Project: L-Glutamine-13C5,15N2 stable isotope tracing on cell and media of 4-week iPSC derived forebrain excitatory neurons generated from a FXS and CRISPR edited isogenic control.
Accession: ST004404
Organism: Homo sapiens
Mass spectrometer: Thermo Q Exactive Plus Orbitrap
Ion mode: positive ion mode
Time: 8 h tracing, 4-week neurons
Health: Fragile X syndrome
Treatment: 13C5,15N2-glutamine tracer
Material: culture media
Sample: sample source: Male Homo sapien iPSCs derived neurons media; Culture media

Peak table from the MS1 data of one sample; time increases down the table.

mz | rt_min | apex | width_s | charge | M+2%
180.113 | 6.05 | 8.5e4 | 60 | - | -
186.944 | 6.05 | 8.3e4 | 13 | - | -
208.119 | 6.05 | 6.6e4 | 26 | - | -
168.069 | 6.05 | 4.9e4 | 6 | - | -
112.087 | 6.08 | 1.0e6 | 36 | - | -
107.061 | 6.08 | 6.9e5 | 47 | - | -
117.103 | 6.08 | 3.2e5 | 41 | - | -
164.082 | 6.08 | 1.6e5 | 73 | - | -
161.082 | 6.08 | 9.6e4 | 73 | - | -
160.133 | 6.08 | 6.3e4 | 10 | - | -
122.007 | 6.08 | 6.1e4 | 17 | - | -
200.128 | 6.08 | 6.0e4 | 9 | - | -
291.640 | 6.08 | 6.0e4 | 11 | - | -
120.973 | 6.08 | 5.7e4 | 13 | - | -
135.081 | 6.08 | 5.4e4 | 10 | - | -
227.086 | 6.10 | 1.0e5 | 13 | - | -
101.060 | 6.10 | 7.2e4 | 52 | - | -
234.918 | 6.10 | 6.2e4 | 14 | - | -
91.095 | 6.10 | 6.1e4 | 16 | - | -
165.068 | 6.10 | 5.6e4 | 10 | - | -
153.114 | 6.10 | 5.3e4 | 19 | - | -
236.149 | 6.10 | 5.3e4 | 23 | - | -
144.928 | 6.12 | 3.4e5 | 22 | - | -
187.108 | 6.12 | 1.9e5 | 39 | - | -
215.139 | 6.12 | 7.1e4 | 30 | - | -
168.946 | 6.12 | 6.7e4 | 17 | - | -
85.077 | 6.15 | 4.4e5 | 95 | - | -
152.057 | 6.15 | 3.6e5 | 30 | - | -
175.098 | 6.15 | 2.2e5 | 70 | - | -
135.067 | 6.15 | 1.2e5 | 95 | - | -
193.118 | 6.15 | 1.0e5 | 10 | - | -
283.123 | 6.15 | 7.5e4 | 19 | - | -
417.376 | 6.15 | 6.6e4 | 26 | - | -
122.097 | 6.15 | 6.3e4 | 24 | - | -
216.049 | 6.15 | 5.7e4 | 11 | - | -
194.067 | 6.15 | 5.3e4 | 10 | - | -
205.084 | 6.17 | 8.8e4 | 27 | - | -
194.048 | 6.17 | 8.0e4 | 23 | - | -
405.199 | 6.17 | 7.8e4 | 19 | - | -
154.098 | 6.19 | 3.2e5 | 74 | - | -
190.144 | 6.19 | 1.5e5 | 17 | - | -
154.134 | 6.19 | 1.4e5 | 44 | - | -
166.108 | 6.19 | 1.1e5 | 14 | - | -
398.232 | 6.19 | 5.8e4 | 6 | - | -
123.117 | 6.19 | 4.4e4 | 7 | - | -
282.120 | 6.22 | 5.9e5 | 14 | - | -
174.039 | 6.22 | 2.0e5 | 17 | - | -
177.114 | 6.22 | 1.4e5 | 54 | - | -
155.154 | 6.22 | 1.4e5 | 90 | - | -
191.093 | 6.22 | 1.1e5 | 75 | - | -
150.077 | 6.22 | 9.1e4 | 34 | - | -
220.041 | 6.22 | 8.2e4 | 19 | - | -
111.067 | 6.22 | 6.9e4 | 73 | - | -
113.083 | 6.22 | 6.1e4 | 27 | - | -
156.113 | 6.22 | 5.8e4 | 21 | - | -
192.113 | 6.22 | 5.2e4 | 27 | - | -
146.118 | 6.22 | 5.2e4 | 14 | - | -
220.925 | 6.22 | 4.7e4 | 10 | - | -
180.138 | 6.22 | 3.9e4 | 10 | - | -
151.098 | 6.24 | 3.1e5 | 77 | - | -
185.165 | 6.24 | 2.5e5 | 26 | - | -
189.114 | 6.24 | 1.2e5 | 64 | - | -
204.087 | 6.24 | 9.7e4 | 43 | - | -
134.081 | 6.24 | 8.9e4 | 24 | - | -
154.061 | 6.24 | 6.0e4 | 22 | - | -
129.102 | 6.27 | 9.7e5 | 63 | - | -
123.103 | 6.27 | 9.0e5 | 6 | - | -
101.071 | 6.27 | 5.7e5 | 37 | - | -
258.071 | 6.27 | 1.3e5 | 13 | - | -
79.042 | 6.27 | 1.2e5 | 106 | - | -
203.139 | 6.27 | 8.1e4 | 23 | - | -
130.098 | 6.27 | 7.0e4 | 33 | - | -
269.211 | 6.27 | 6.8e4 | 33 | - | -
223.169 | 6.27 | 5.4e4 | 11 | - | -
99.056 | 6.29 | 5.7e5 | 59 | - | -
245.076 | 6.29 | 5.0e5 | 19 | 1 | -
244.079 | 6.29 | 3.9e5 | 20 | - | -
87.056 | 6.29 | 2.8e5 | 64 | - | -
198.124 | 6.29 | 2.2e5 | 33 | - | -
118.081 | 6.29 | 1.6e5 | 14 | - | -
178.108 | 6.29 | 1.4e5 | 39 | - | -
221.075 | 6.29 | 1.4e5 | 27 | - | -
181.108 | 6.29 | 1.4e5 | 70 | - | -
147.077 | 6.29 | 1.3e5 | 16 | - | -
98.080 | 6.29 | 1.1e5 | 83 | - | -
141.077 | 6.29 | 9.5e4 | 67 | - | -
217.119 | 6.29 | 8.9e4 | 31 | - | -
71.061 | 6.29 | 8.4e4 | 42 | - | -
261.144 | 6.29 | 8.0e4 | 26 | - | -
302.114 | 6.29 | 7.1e4 | 11 | - | -
78.956 | 6.29 | 6.8e4 | 24 | - | -
170.096 | 6.29 | 6.5e4 | 34 | - | -
119.084 | 6.31 | 5.9e5 | 7 | - | -
188.054 | 6.31 | 4.2e5 | 16 | - | -
163.098 | 6.31 | 3.2e5 | 89 | - | -
206.139 | 6.31 | 2.1e5 | 29 | - | -
108.056 | 6.31 | 1.5e5 | 74 | - | -
418.177 | 6.31 | 8.7e4 | 9 | - | -
190.120 | 6.31 | 8.4e4 | 13 | - | -
195.088 | 6.31 | 8.1e4 | 70 | - | -
203.077 | 6.31 | 7.9e4 | 11 | - | -
760.584 | 6.31 | 7.5e4 | 11 | - | -
128.047 | 6.31 | 7.1e4 | 11 | - | -
229.119 | 6.31 | 6.7e4 | 23 | - | -
237.052 | 6.31 | 6.5e4 | 13 | - | -
215.094 | 6.31 | 5.5e4 | 16 | - | -
227.114 | 6.31 | 5.4e4 | 11 | - | -
159.113 | 6.34 | 9.6e5 | 20 | 1 | -
130.086 | 6.34 | 8.3e5 | 16 | 1 | -
166.072 | 6.34 | 7.0e5 | 16 | - | -
129.066 | 6.34 | 2.0e5 | 53 | - | -
222.109 | 6.34 | 1.9e5 | 16 | - | -
320.117 | 6.34 | 9.2e4 | 23 | - | -
129.055 | 6.34 | 7.5e4 | 24 | - | -
228.123 | 6.34 | 7.2e4 | 16 | - | -
156.150 | 6.34 | 5.5e4 | 17 | - | -
186.160 | 6.34 | 5.4e4 | 36 | - | -
201.123 | 6.34 | 5.2e4 | 16 | - | -
218.016 | 6.34 | 4.9e4 | 9 | - | -
146.165 | 6.36 | 8.4e5 | 41 | - | -
76.095 | 6.36 | 7.9e5 | 11 | - | -
190.108 | 6.36 | 2.5e5 | 73 | - | -
339.195 | 6.36 | 2.4e5 | 11 | - | -
301.111 | 6.36 | 2.4e5 | 13 | - | -
150.066 | 6.36 | 1.1e5 | 87 | - | -
263.135 | 6.36 | 1.0e5 | 14 | - | -
101.035 | 6.36 | 9.7e4 | 82 | - | -
336.120 | 6.36 | 9.3e4 | 9 | - | -
115.070 | 6.36 | 8.7e4 | 50 | - | -
365.174 | 6.36 | 8.1e4 | 10 | - | -
221.092 | 6.36 | 6.8e4 | 14 | - | -
208.133 | 6.36 | 6.3e4 | 20 | - | -
150.091 | 6.36 | 6.0e4 | 17 | - | -
356.218 | 6.36 | 6.0e4 | 9 | - | -
152.107 | 6.36 | 5.0e4 | 14 | - | -
162.050 | 6.39 | 8.3e5 | 16 | - | -
119.084 | 6.39 | 6.2e5 | 9 | - | -
73.078 | 6.39 | 3.2e5 | 13 | - | -
179.064 | 6.39 | 2.0e5 | 125 | - | -
320.143 | 6.39 | 2.0e5 | 14 | - | -
298.161 | 6.39 | 1.3e5 | 11 | - | -
238.086 | 6.39 | 1.1e5 | 16 | - | -
144.077 | 6.39 | 1.1e5 | 69 | - | -
391.284 | 6.39 | 1.1e5 | 100 | - | -
198.974 | 6.39 | 9.6e4 | 16 | - | -
212.084 | 6.39 | 8.8e4 | 21 | - | -
154.123 | 6.39 | 7.8e4 | 34 | - | -
373.138 | 6.39 | 6.8e4 | 14 | - | -
313.176 | 6.39 | 6.6e4 | 42 | - | -
429.278 | 6.39 | 6.5e4 | 16 | - | -
314.139 | 6.39 | 6.4e4 | 10 | - | -
165.068 | 6.39 | 6.0e4 | 11 | - | -
341.104 | 6.39 | 5.7e4 | 10 | - | -
280.169 | 6.39 | 5.6e4 | 26 | - | -
126.078 | 6.39 | 5.5e4 | 32 | - | -
128.082 | 6.41 | 2.4e5 | 95 | - | -
202.043 | 6.41 | 2.4e5 | 19 | - | -
223.075 | 6.41 | 2.2e5 | 13 | - | -
123.067 | 6.41 | 2.0e5 | 77 | - | -
96.056 | 6.41 | 1.1e5 | 70 | - | -
212.106 | 6.41 | 8.9e4 | 67 | - | -
95.024 | 6.41 | 6.4e4 | 23 | - | -
257.124 | 6.41 | 6.2e4 | 14 | - | -
176.082 | 6.41 | 5.8e4 | 30 | - | -
306.081 | 6.43 | 5.6e5 | 14 | - | -
99.092 | 6.43 | 2.5e5 | 80 | - | -
100.051 | 6.43 | 2.2e5 | 92 | - | -
284.099 | 6.43 | 2.2e5 | 16 | - | -
184.073 | 6.43 | 5.4e4 | 9 | - | -
238.180 | 6.43 | 4.6e4 | 17 | - | -
148.087 | 6.46 | 2.8e5 | 73 | - | -
322.055 | 6.46 | 2.6e5 | 16 | - | -
167.093 | 6.46 | 1.8e5 | 97 | - | -
160.108 | 6.46 | 1.3e5 | 14 | - | -
193.170 | 6.46 | 9.6e4 | 36 | - | -
383.217 | 6.46 | 6.9e4 | 29 | - | -
183.113 | 6.46 | 6.3e4 | 39 | - | -
191.180 | 6.46 | 5.3e4 | 11 | - | -
116.066 | 6.48 | 4.3e5 | 6 | - | -
134.071 | 6.48 | 2.1e5 | 64 | - | -
113.035 | 6.48 | 1.6e5 | 20 | - | -
164.930 | 6.48 | 7.9e4 | 40 | - | -
328.296 | 6.48 | 7.4e4 | 27 | - | -
116.061 | 6.50 | 1.4e5 | 9 | - | -
116.057 | 6.50 | 1.2e5 | 7 | - | -
200.027 | 6.50 | 1.0e5 | 11 | - | -
453.343 | 6.50 | 6.8e4 | 9 | - | -
436.342 | 6.50 | 6.5e4 | 11 | - | -
251.160 | 6.50 | 6.5e4 | 23 | - | -
160.035 | 6.53 | 3.4e5 | 13 | - | -
182.091 | 6.53 | 1.8e5 | 27 | - | -
105.045 | 6.53 | 1.5e5 | 90 | - | -
194.103 | 6.53 | 1.0e5 | 31 | - | -
116.066 | 6.55 | 8.4e5 | 9 | - | -
319.114 | 6.55 | 7.4e5 | 11 | - | -
194.118 | 6.55 | 4.7e5 | 40 | - | -
364.171 | 6.55 | 4.6e5 | 27 | 1 | -
116.076 | 6.55 | 3.9e5 | 14 | - | -
162.076 | 6.55 | 3.1e5 | 26 | - | -
116.078 | 6.55 | 1.9e5 | 17 | - | -
72.073 | 6.55 | 1.6e5 | 16 | - | -
341.095 | 6.55 | 1.4e5 | 10 | - | -
268.177 | 6.55 | 8.5e4 | 42 | - | -
246.134 | 6.55 | 7.2e4 | 16 | - | -
220.093 | 6.55 | 6.9e4 | 9 | - | -
166.046 | 6.55 | 5.0e4 | 9 | - | -
116.067 | 6.58 | 6.7e5 | 9 | - | -
337.179 | 6.58 | 4.5e5 | 16 | - | -
71.063 | 6.58 | 2.4e5 | 13 | - | -
75.076 | 6.58 | 1.6e5 | 14 | - | -
116.030 | 6.58 | 1.4e5 | 10 | - | -
170.092 | 6.58 | 1.3e5 | 29 | - | -
126.128 | 6.58 | 9.9e4 | 34 | - | -
169.109 | 6.58 | 7.3e4 | 62 | - | -
186.113 | 6.58 | 5.8e4 | 17 | - | -
504.258 | 6.58 | 5.8e4 | 7 | - | -
161.092 | 6.58 | 5.2e4 | 11 | - | -
153.114 | 6.58 | 5.1e4 | 20 | - | -
101.071 | 6.60 | 5.4e5 | 42 | - | -
111.056 | 6.60 | 5.4e5 | 105 | - | -
120.102 | 6.60 | 2.4e5 | 62 | - | -
99.067 | 6.60 | 1.3e5 | 86 | - | -
153.077 | 6.60 | 1.3e5 | 75 | - | -
354.169 | 6.60 | 1.0e5 | 11 | - | -
160.097 | 6.60 | 1.0e5 | 95 | - | -
74.061 | 6.62 | 9.9e5 | 64 | - | -
157.097 | 6.62 | 9.8e5 | 17 | 1 | 11
120.078 | 6.62 | 7.4e5 | 14 | 1 | -
120.084 | 6.62 | 5.5e5 | 14 | - | -
126.066 | 6.62 | 4.9e5 | 93 | - | -
137.082 | 6.62 | 4.6e5 | 39 | - | -
179.093 | 6.62 | 2.0e5 | 92 | - | -
150.103 | 6.62 | 2.0e5 | 74 | - | -
251.054 | 6.62 | 1.9e5 | 21 | - | -
123.092 | 6.62 | 1.8e5 | 26 | - | -
327.158 | 6.62 | 1.7e5 | 16 | - | -
102.067 | 6.62 | 1.6e5 | 89 | - | -
363.090 | 6.62 | 1.5e5 | 13 | - | -
188.093 | 6.62 | 1.1e5 | 62 | - | -
127.062 | 6.62 | 7.6e4 | 24 | - | -
245.150 | 6.62 | 6.8e4 | 10 | - | -
149.082 | 6.65 | 3.3e5 | 83 | - | -
263.146 | 6.65 | 2.5e5 | 60 | - | -
138.103 | 6.65 | 2.5e5 | 70 | - | -
82.066 | 6.65 | 1.5e5 | 76 | - | -
445.165 | 6.65 | 1.3e5 | 23 | - | -
211.106 | 6.65 | 1.2e5 | 14 | - | -
245.101 | 6.65 | 1.0e5 | 34 | - | -
207.124 | 6.65 | 8.8e4 | 63 | - | -
338.183 | 6.65 | 8.6e4 | 11 | - | -
95.086 | 6.65 | 8.6e4 | 93 | - | -
130.098 | 6.65 | 8.4e4 | 13 | - | -
168.069 | 6.65 | 7.3e4 | 33 | - | -
155.107 | 6.65 | 6.6e4 | 52 | - | -
116.074 | 6.67 | 5.6e5 | 16 | - | -
142.096 | 6.67 | 3.3e5 | 14 | - | -
365.105 | 6.67 | 2.8e5 | 19 | - | -
129.139 | 6.67 | 2.7e5 | 86 | - | -
204.063 | 6.67 | 1.6e5 | 11 | - | -
582.273 | 6.67 | 1.4e5 | 47 | - | -
137.060 | 6.67 | 1.3e5 | 19 | - | -
232.065 | 6.67 | 8.6e4 | 17 | - | -
175.119 | 6.67 | 8.1e4 | 49 | - | -
94.046 | 6.67 | 7.4e4 | 17 | - | -
188.071 | 6.67 | 7.1e4 | 13 | - | -
91.055 | 6.70 | 9.8e5 | 17 | 1 | -
95.050 | 6.70 | 4.9e5 | 16 | - | -
241.155 | 6.70 | 3.1e5 | 20 | - | -
171.075 | 6.70 | 3.1e5 | 14 | - | -
223.108 | 6.70 | 2.5e5 | 16 | - | -
437.133 | 6.70 | 2.0e5 | 11 | - | -
160.076 | 6.70 | 1.4e5 | 11 | - | -
164.071 | 6.70 | 1.3e5 | 20 | - | -
223.154 | 6.70 | 1.2e5 | 97 | - | -
142.948 | 6.70 | 1.2e5 | 75 | - | -
187.098 | 6.70 | 1.1e5 | 42 | - | -
275.104 | 6.70 | 1.0e5 | 30 | - | -
107.049 | 6.70 | 8.4e4 | 14 | - | -
261.121 | 6.70 | 7.0e4 | 10 | - | -
109.065 | 6.70 | 6.0e4 | 11 | - | -
197.103 | 6.70 | 5.6e4 | 22 | - | -
244.098 | 6.72 | 7.7e5 | 37 | - | -
118.065 | 6.72 | 4.8e5 | 17 | - | -
153.139 | 6.72 | 4.7e5 | 21 | - | -
260.072 | 6.72 | 3.5e5 | 21 | - | -
429.101 | 6.72 | 3.0e5 | 16 | - | -
242.019 | 6.72 | 2.0e5 | 17 | - | -
112.095 | 6.72 | 1.6e5 | 83 | - | -
132.081 | 6.72 | 1.5e5 | 17 | - | -
600.283 | 6.72 | 1.3e5 | 44 | - | -
208.097 | 6.72 | 9.8e4 | 22 | - | -
216.124 | 6.72 | 8.7e4 | 64 | - | -
344.134 | 6.72 | 8.2e4 | 19 | - | -
684.202 | 6.72 | 8.1e4 | 50 | - | -
632.156 | 6.72 | 8.0e4 | 11 | - | -
121.065 | 6.74 | 2.5e5 | 17 | - | -
136.112 | 6.74 | 2.1e5 | 24 | - | -
183.078 | 6.74 | 2.0e5 | 19 | - | -
112.112 | 6.74 | 1.8e5 | 87 | - | -
252.049 | 6.74 | 1.6e5 | 21 | - | -
206.081 | 6.74 | 9.1e4 | 16 | - | -
138.091 | 6.74 | 8.1e4 | 96 | - | -
196.181 | 6.74 | 8.0e4 | 30 | - | -
170.129 | 6.74 | 7.5e4 | 40 | - | -
132.066 | 6.74 | 6.5e4 | 10 | - | -
290.269 | 6.74 | 5.4e4 | 13 | - | -
150.078 | 6.74 | 5.4e4 | 23 | - | -
124.087 | 6.77 | 7.2e5 | 17 | - | -
455.185 | 6.77 | 1.7e5 | 17 | - | -
286.104 | 6.77 | 1.6e5 | 16 | - | -
193.095 | 6.77 | 8.5e4 | 17 | - | -
120.056 | 6.77 | 8.1e4 | 69 | - | -
197.129 | 6.77 | 7.7e4 | 33 | - | -
103.055 | 6.77 | 7.5e4 | 7 | - | -
302.081 | 6.77 | 6.5e4 | 11 | - | -
127.123 | 6.77 | 6.1e4 | 20 | - | -
234.650 | 6.77 | 6.1e4 | 10 | - | -
220.925 | 6.77 | 5.9e4 | 9 | - | -
192.113 | 6.77 | 5.8e4 | 36 | - | -
451.082 | 6.77 | 5.6e4 | 13 | - | -
283.070 | 6.77 | 5.1e4 | 9 | - | -
148.124 | 6.79 | 4.0e5 | 6 | - | -
288.203 | 6.79 | 2.1e5 | 14 | - | -
180.045 | 6.79 | 8.2e4 | 76 | - | -
213.160 | 6.79 | 8.1e4 | 97 | - | -
267.072 | 6.79 | 7.9e4 | 10 | - | -
146.154 | 6.82 | 2.7e5 | 20 | - | -
97.992 | 6.82 | 1.2e5 | 75 | - | -
285.070 | 6.82 | 9.1e4 | 14 | - | -
264.001 | 6.82 | 7.4e4 | 19 | - | -
284.035 | 6.82 | 7.2e4 | 11 | - | -
184.133 | 6.82 | 6.6e4 | 7 | - | -
81.070 | 6.82 | 5.0e4 | 13 | - | -
663.453 | 6.82 | 4.3e4 | 9 | - | -
248.027 | 6.84 | 3.1e5 | 21 | - | -
183.149 | 6.84 | 2.2e5 | 34 | - | -
229.155 | 6.84 | 1.7e5 | 16 | - | -
152.071 | 6.84 | 1.6e5 | 36 | - | -
436.342 | 6.84 | 7.9e4 | 24 | - | -
177.077 | 6.84 | 6.2e4 | 23 | - | -
174.112 | 6.84 | 5.6e4 | 10 | - | -
277.083 | 6.86 | 2.3e5 | 22 | - | -
75.056 | 6.86 | 1.7e5 | 99 | - | -
154.123 | 6.86 | 9.6e4 | 32 | - | -
299.065 | 6.86 | 7.5e4 | 11 | - | -
179.126 | 6.86 | 6.8e4 | 6 | - | -
280.169 | 6.86 | 6.4e4 | 22 | - | -
162.102 | 6.89 | 1.6e5 | 19 | - | -
300.159 | 6.89 | 1.5e5 | 9 | - | -
186.944 | 6.89 | 8.2e4 | 13 | - | -
122.096 | 6.89 | 7.2e4 | 34 | - | -
212.212 | 6.89 | 6.8e4 | 26 | - | -
417.376 | 6.89 | 6.7e4 | 29 | - | -
196.108 | 6.89 | 5.9e4 | 9 | - | -
139.018 | 6.91 | 4.0e5 | 85 | - | -
162.104 | 6.91 | 3.6e5 | 17 | - | -
172.133 | 6.91 | 2.4e5 | 96 | - | -
149.127 | 6.91 | 1.4e5 | 6 | - | -
122.060 | 6.91 | 1.1e5 | 42 | - | -
146.126 | 6.91 | 1.0e5 | 16 | - | -
146.106 | 6.91 | 8.8e4 | 7 | - | -
156.150 | 6.91 | 7.6e4 | 27 | - | -
251.160 | 6.91 | 7.5e4 | 23 | - | -
271.143 | 6.91 | 6.0e4 | 30 | - | -
187.144 | 6.93 | 1.0e5 | 16 | - | -
163.133 | 6.93 | 1.0e5 | 112 | - | -
161.096 | 6.93 | 1.0e5 | 106 | - | -
198.128 | 6.93 | 6.0e4 | 49 | - | -
113.091 | 6.93 | 5.4e4 | 23 | - | -
268.212 | 6.93 | 5.1e4 | 22 | - | -
102.128 | 6.96 | 7.2e5 | 53 | - | -
144.982 | 6.96 | 6.8e5 | 92 | - | -
89.108 | 6.96 | 5.0e5 | 76 | - | -
101.108 | 6.96 | 2.9e5 | 69 | - | -
343.190 | 6.96 | 2.9e5 | 13 | - | -
125.108 | 6.96 | 2.7e5 | 130 | - | -
416.373 | 6.96 | 2.6e5 | 92 | - | -
333.169 | 6.96 | 2.1e5 | 16 | - | -
163.075 | 6.96 | 1.5e5 | 96 | - | -
198.113 | 6.96 | 1.2e5 | 44 | - | -
124.041 | 6.96 | 1.0e5 | 79 | - | -
453.343 | 6.96 | 8.9e4 | 55 | - | -
212.033 | 6.96 | 8.5e4 | 11 | - | -
101.060 | 6.96 | 8.2e4 | 53 | - | -
234.185 | 6.96 | 7.6e4 | 33 | - | -
200.059 | 6.96 | 7.0e4 | 9 | - | -
167.118 | 6.96 | 5.2e4 | 29 | - | -
164.067 | 6.98 | 5.4e5 | 89 | 1 | 21
163.110 | 6.98 | 3.3e5 | 14 | - | -
200.184 | 6.98 | 1.7e5 | 113 | - | -
246.127 | 6.98 | 8.7e4 | 14 | - | -
234.918 | 6.98 | 8.2e4 | 13 | - | -
156.991 | 6.98 | 6.9e4 | 22 | - | -
215.158 | 6.98 | 5.9e4 | 22 | - | -
157.170 | 6.98 | 5.3e4 | 13 | - | -
123.041 | 7.01 | 8.0e5 | 86 | 1 | -
144.928 | 7.01 | 3.6e5 | 14 | - | -
103.039 | 7.01 | 1.2e5 | 17 | - | -
279.093 | 7.01 | 1.0e5 | 95 | - | -
360.180 | 7.01 | 8.9e4 | 19 | - | -
